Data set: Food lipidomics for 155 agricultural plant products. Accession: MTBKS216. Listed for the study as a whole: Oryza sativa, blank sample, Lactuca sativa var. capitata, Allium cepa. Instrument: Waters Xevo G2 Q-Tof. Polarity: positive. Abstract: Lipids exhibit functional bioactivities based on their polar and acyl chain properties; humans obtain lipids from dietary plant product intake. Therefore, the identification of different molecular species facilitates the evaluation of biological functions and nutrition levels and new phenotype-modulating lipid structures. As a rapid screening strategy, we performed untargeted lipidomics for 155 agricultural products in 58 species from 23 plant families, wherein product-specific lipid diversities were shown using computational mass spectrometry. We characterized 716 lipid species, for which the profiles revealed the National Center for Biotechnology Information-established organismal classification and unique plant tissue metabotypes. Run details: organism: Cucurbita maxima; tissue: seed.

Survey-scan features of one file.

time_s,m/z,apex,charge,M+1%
722,517.310,9.4e2,-,-
722,850.778,8.0e2,-,-
722,117.091,7.1e2,-,-
722,1021.886,6.8e2,-,-
722,712.492,3.7e2,-,-
722,710.463,3.4e2,-,-
722,128.107,2.7e2,-,-
723,902.798,1.3e3,-,-
723,371.313,8.2e2,-,-
723,899.785,6.0e2,-,-
723,692.522,5.6e2,-,-
723,852.791,4.4e2,-,-
723,409.377,4.3e2,-,-
723,905.815,3.3e2,-,-
723,157.134,2.5e2,-,-
723,217.109,2.2e2,-,-
723,251.184,1.6e3,-,-
723,338.343,9.2e2,-,-
723,834.746,7.6e2,-,-
723,824.748,7.4e2,-,-
723,1004.939,7.0e2,-,-
723,328.261,6.6e2,-,-
723,309.228,5.5e2,-,-
723,850.766,4.9e2,-,-
723,135.102,4.8e2,-,-
723,872.795,4.6e2,-,-
723,504.324,4.0e2,-,-
723,809.706,3.6e2,-,-
723,311.162,3.5e2,-,-
723,862.777,2.8e2,-,-
723,1045.950,2.7e2,-,-
723,190.958,1.6e3,-,-
723,876.791,9.7e2,-,-
723,1085.010,6.0e2,-,-
723,413.265,5.1e2,-,-
723,837.794,5.0e2,-,-
723,102.093,4.6e2,-,-
723,689.487,4.3e2,-,-
723,209.990,4.3e2,-,-
723,796.760,3.8e2,-,-
723,978.972,3.7e2,-,-
723,175.149,3.3e2,-,-
723,1084.002,3.1e2,-,-
723,485.427,3.0e2,-,-
723,781.704,2.5e2,-,-
724,517.291,1.2e3,-,-
724,900.778,1.0e3,-,-
724,808.731,1.0e3,-,-
724,810.750,8.6e2,-,-
724,768.710,6.6e2,-,-
724,520.309,4.2e2,-,-
724,920.852,3.8e2,-,-
724,188.958,1.6e3,-,-
724,714.506,1.1e3,-,-
724,139.051,7.7e2,-,-
724,226.183,7.4e2,-,-
724,195.123,6.5e2,-,-
724,433.331,5.1e2,-,-
724,477.358,4.8e2,-,-
724,979.950,3.9e2,-,-
724,1022.905,7.0e2,-,-
724,691.511,6.5e2,-,-
724,156.107,6.3e2,-,-
724,207.160,4.7e2,-,-
724,835.762,3.4e2,-,-
724,182.191,2.9e2,-,-
724,156.139,2.7e2,-,-
725,1004.979,1.0e3,-,-
725,811.760,8.0e2,-,-
725,428.386,4.6e2,-,-
725,1044.973,1.5e3,-,-
725,978.928,4.9e2,-,-
725,825.756,4.3e2,-,-
725,164.954,3.3e2,-,-
725,163.134,2.4e2,-,-
725,193.136,5.3e2,-,-
725,834.723,4.8e2,-,-
725,864.782,4.4e2,-,-
725,862.765,3.8e2,-,-
725,692.510,3.8e2,-,-
725,293.201,2.3e2,-,-
725,424.354,2.2e2,-,-
725,478.392,2.1e2,-,-
725,519.295,1.3e3,-,-
725,824.770,8.9e2,1,59
725,782.718,7.3e2,-,-
725,235.178,5.5e2,-,-
725,693.448,4.0e2,-,-
725,695.479,3.1e2,-,-
726,228.198,1.7e3,-,-
726,190.955,1.5e3,-,-
726,444.405,8.4e2,-,-
726,851.784,6.3e2,-,-
726,852.779,5.9e2,-,-
726,692.526,4.5e2,-,-
726,312.357,4.3e2,-,-
726,485.436,3.5e2,-,-
726,183.101,3.3e2,-,-
726,1045.005,6.8e2,-,-
726,865.790,4.2e2,-,-
726,130.157,3.9e2,-,-
726,1009.898,2.9e2,-,-
726,769.715,2.7e2,-,-
726,766.720,2.6e2,-,-
726,399.340,1.4e3,1,30
726,1018.973,1.3e3,-,-
726,810.734,1.2e3,-,-
726,836.777,1.1e3,-,-
726,904.818,7.5e2,-,-
726,716.523,7.1e2,-,-
726,1083.974,6.8e2,-,-
726,877.787,6.3e2,-,-
726,518.284,4.6e2,-,-
726,166.957,3.7e2,-,-
726,878.829,3.6e2,-,-
726,809.727,9.4e2,-,-
726,193.142,8.9e2,-,-
726,795.721,8.1e2,-,-
726,311.163,5.2e2,-,-
726,346.276,4.7e2,-,-
726,1048.928,3.8e2,-,-
726,356.283,3.3e2,-,-
726,1006.942,3.1e2,-,-
726,135.105,3.1e2,-,-
726,158.152,2.9e2,-,-
726,880.828,2.9e2,-,-
726,976.922,2.3e2,-,-
727,517.299,1.3e3,-,-
727,151.095,9.4e2,-,-
727,810.765,5.9e2,-,-
727,157.089,5.8e2,-,-
727,477.362,4.7e2,-,-
727,111.089,4.0e2,-,-
727,902.813,1.3e3,1,51
727,896.747,7.2e2,-,-
727,782.734,6.6e2,-,-
727,139.048,5.7e2,-,-
727,863.783,4.6e2,-,-
727,164.958,4.0e2,-,-
727,293.170,2.8e2,-,-
727,1031.961,2.5e2,-,-
727,990.919,2.5e2,-,-
727,1044.979,1.1e3,-,-
727,193.138,8.7e2,-,-
727,901.812,7.4e2,-,-
727,119.089,5.9e2,-,-
727,441.293,5.8e2,-,-
727,449.356,5.0e2,-,-
727,930.875,4.0e2,-,-
727,792.717,2.3e2,-,-
727,898.777,2.3e3,-,-
727,900.789,1.9e3,-,-
727,874.785,1.8e3,1,44
727,872.771,1.8e3,-,-
727,899.809,9.9e2,-,-
727,718.529,6.8e2,-,-
727,877.805,5.9e2,-,-
727,427.392,5.8e2,-,-
727,878.796,4.9e2,-,-
727,697.476,2.8e2,-,-
728,228.196,2.5e3,-,-
728,1005.970,1.1e3,-,-
728,690.502,9.4e2,-,-
728,837.759,8.2e2,-,-
728,768.712,6.6e2,-,-
728,237.171,5.8e2,-,-
728,806.699,3.3e2,-,-
728,183.101,2.6e2,-,-
728,1048.943,2.6e2,-,-
728,821.734,1.1e3,-,-
728,1030.979,7.4e2,-,-
728,428.379,6.7e2,-,-
728,906.839,6.0e2,-,-
728,902.830,4.5e2,-,-
728,127.111,3.5e2,-,-
728,797.756,3.2e2,-,-
728,897.794,3.0e2,-,-
728,134.117,2.2e2,-,-
728,519.293,1.4e3,-,-
728,808.739,1.1e3,-,-
728,782.718,1.1e3,-,-
728,151.098,6.7e2,-,-
728,780.694,6.6e2,-,-
728,167.035,5.7e2,-,-
728,338.353,3.8e2,-,-
728,716.508,3.4e2,-,-
728,275.255,2.9e2,-,-
728,436.347,2.6e2,-,-
729,1004.951,2.0e3,1,49
729,836.751,9.5e2,-,-
729,872.748,7.3e2,-,-
729,182.190,5.3e2,-,-
729,835.744,6.8e2,-,-
729,485.428,5.6e2,-,-
729,207.157,5.3e2,-,-
729,806.727,5.3e2,-,-
729,280.163,3.8e2,-,-
729,130.158,2.5e2,-,-
730,267.146,1.3e3,-,-
730,518.296,1.0e3,-,-
730,413.268,7.4e2,-,-
730,693.441,7.1e2,-,-
730,846.746,3.4e2,-,-
730,719.451,3.2e2,-,-
730,107.967,3.2e2,-,-
730,873.764,8.2e2,-,-
730,820.745,6.1e2,-,-
730,329.005,3.2e2,-,-
730,167.042,2.9e2,-,-
730,1006.980,2.8e2,-,-
730,261.150,2.6e2,-,-
730,310.238,2.1e2,-,-
730,824.730,1.1e3,-,-
730,850.788,9.4e2,-,-
730,1043.946,9.1e2,-,-
730,114.089,7.3e2,-,-
730,849.765,6.5e2,-,-
730,102.092,6.0e2,-,-
730,135.102,4.2e2,-,-
730,229.197,3.6e2,-,-
730,252.188,2.2e2,-,-
730,1019.952,2.1e2,-,-
730,427.378,2.0e3,-,-
730,517.292,1.6e3,-,-
730,796.732,9.6e2,-,-
730,1004.993,6.1e2,-,-
730,837.767,5.2e2,-,-
730,878.835,3.7e2,-,-
730,156.113,3.6e2,-,-
731,420.319,1.5e3,-,-
731,338.340,9.8e2,-,-
731,794.722,9.6e2,-,-
731,825.767,6.2e2,-,-
731,293.175,5.3e2,-,-
731,865.527,4.9e2,-,-
731,209.080,3.8e2,-,-
731,400.349,3.6e2,-,-
731,284.326,2.5e2,-,-
731,898.784,1.2e3,-,-
731,797.745,9.4e2,-,-
731,808.755,9.3e2,-,-
731,766.687,5.8e2,-,-
731,834.755,3.6e2,-,-
731,848.744,9.0e2,-,-
731,823.749,8.8e2,-,-
731,875.789,6.7e2,-,-
731,267.154,6.2e2,-,-
731,291.192,5.6e2,-,-
731,187.125,3.1e2,-,-
731,908.862,2.0e2,-,-
731,877.801,1.2e3,-,-
731,903.809,1.0e3,1,43
731,117.091,8.1e2,-,-
731,267.142,7.8e2,-,-
731,433.321,4.6e2,-,-
731,293.192,4.4e2,-,-
731,811.736,3.7e2,-,-
731,906.824,2.4e2,-,-
732,251.185,1.7e3,-,-
732,420.306,1.3e3,-,-
732,810.748,7.5e2,-,-
732,825.776,7.5e2,-,-
732,151.092,6.6e2,-,-
732,447.350,5.0e2,-,-
732,244.188,3.7e2,-,-
732,135.105,3.6e2,-,-
732,156.105,3.3e2,-,-
732,450.368,3.3e2,-,-
732,904.857,3.3e2,-,-
732,107.069,2.7e2,-,-
732,149.023,2.0e3,-,-
732,690.502,1.5e3,1,44
732,821.741,3.6e2,-,-
732,518.303,3.1e2,-,-
732,405.256,2.9e2,-,-
732,862.773,2.4e2,-,-
732,279.161,1.2e3,-,-
732,235.186,5.7e2,-,-
732,877.845,2.2e2,-,-
732,193.143,1.5e3,-,-
732,809.725,7.7e2,-,-
732,139.051,6.2e2,-,-
732,327.007,3.4e2,-,-
732,710.460,2.9e2,-,-
733,586.539,4.8e2,-,-
733,807.716,4.0e2,-,-
733,230.248,3.8e2,-,-
733,839.789,3.6e2,-,-
733,718.535,3.4e2,-,-
733,166.959,3.2e2,-,-
733,899.788,7.8e2,-,-
733,872.783,5.6e2,-,-
733,226.178,4.1e2,-,-
733,450.338,3.8e2,-,-
733,339.342,2.5e2,-,-
733,336.312,2.2e2,-,-
733,150.024,2.1e2,-,-
733,823.750,1.2e3,1,64
733,836.772,7.5e2,-,-
733,128.110,3.6e2,-,-
733,520.309,3.4e2,-,-
734,519.291,1.3e3,-,-
734,850.774,9.1e2,-,-
734,809.743,5.0e2,-,-
734,312.360,4.0e2,-,-
734,255.236,3.3e2,-,-
734,171.136,3.3e2,-,-
734,866.835,2.7e2,-,-
734,447.340,2.5e2,-,-
734,449.338,1.3e3,-,-
734,810.729,6.9e2,-,-
734,477.366,6.2e2,1,46
734,241.699,6.0e2,-,-
734,199.169,5.5e2,-,-
734,715.506,3.8e2,-,-
734,127.113,2.9e2,-,-
734,188.959,2.4e3,-,-
734,338.341,1.0e3,-,-
734,848.754,8.2e2,-,-
734,163.131,6.9e2,-,-
734,710.481,4.3e2,-,-
734,863.786,3.4e2,-,-
734,128.107,2.9e2,-,-
734,861.760,2.1e2,-,-
734,392.287,2.3e3,1,18
734,252.183,6.3e2,-,-
734,768.702,5.1e2,-,-
734,205.089,4.6e2,-,-
734,992.955,3.6e2,-,-
734,237.172,3.2e2,-,-
734,713.487,3.1e2,-,-
734,134.115,2.8e2,-,-
734,340.389,2.6e2,-,-
734,978.921,2.4e2,-,-
735,901.817,7.4e2,-,-
735,167.088,7.2e2,-,-
735,449.325,7.2e2,-,-
735,311.160,5.2e2,-,-
735,156.110,4.6e2,-,-
735,846.749,3.6e2,-,-
735,282.279,3.1e2,-,-
735,256.166,2.9e2,-,-
735,766.689,4.9e2,-,-
735,692.521,4.7e2,-,-
735,693.451,4.3e2,-,-
735,107.072,3.3e2,-,-
735,187.126,3.0e2,-,-
735,228.194,2.2e3,-,-
735,129.103,2.0e3,-,-
735,517.292,1.3e3,1,30
735,824.768,7.8e2,1,57
735,878.806,7.8e2,-,-
735,1068.988,6.2e2,-,-
735,400.351,4.6e2,-,-
735,130.051,4.2e2,-,-
735,293.178,3.9e2,-,-
735,712.501,3.8e2,-,-
735,754.679,3.0e2,-,-
735,157.135,2.3e2,-,-
735,797.722,1.4e3,-,-
735,338.337,1.1e3,-,-
735,903.828,6.9e2,-,-
735,151.098,6.8e2,-,-
735,117.092,4.7e2,-,-
735,1032.963,3.5e2,-,-
736,876.802,1.6e3,-,-
736,874.776,1.5e3,1,60
736,872.769,1.3e3,-,-
736,896.769,1.2e3,-,-
736,836.763,1.1e3,-,-
736,690.510,1.1e3,-,-
736,903.791,1.0e3,-,-
736,111.091,7.5e2,-,-
736,906.833,7.0e2,-,-
736,311.165,4.4e2,-,-
736,1069.970,4.3e2,-,-
736,399.345,1.4e3,-,-
736,794.710,8.9e2,-,-
736,850.776,8.4e2,-,-
736,820.748,6.7e2,-,-
736,716.518,6.4e2,-,-
736,167.031,5.6e2,-,-
736,441.289,5.0e2,-,-
736,833.737,4.1e2,-,-
736,256.172,3.7e2,-,-
736,1032.998,3.2e2,-,-
736,862.802,2.9e2,-,-
736,150.029,2.5e2,-,-
736,207.161,6.3e2,-,-
736,449.336,5.8e2,-,-
736,291.194,3.1e2,-,-
736,135.104,2.4e2,-,-
736,123.932,2.3e2,-,-
736,810.746,1.0e3,-,-
736,834.757,9.5e2,-,-
736,179.071,5.7e2,-,-
736,852.800,5.4e2,-,-
736,795.736,4.7e2,-,-
736,119.088,3.7e2,-,-
736,356.276,3.3e2,-,-
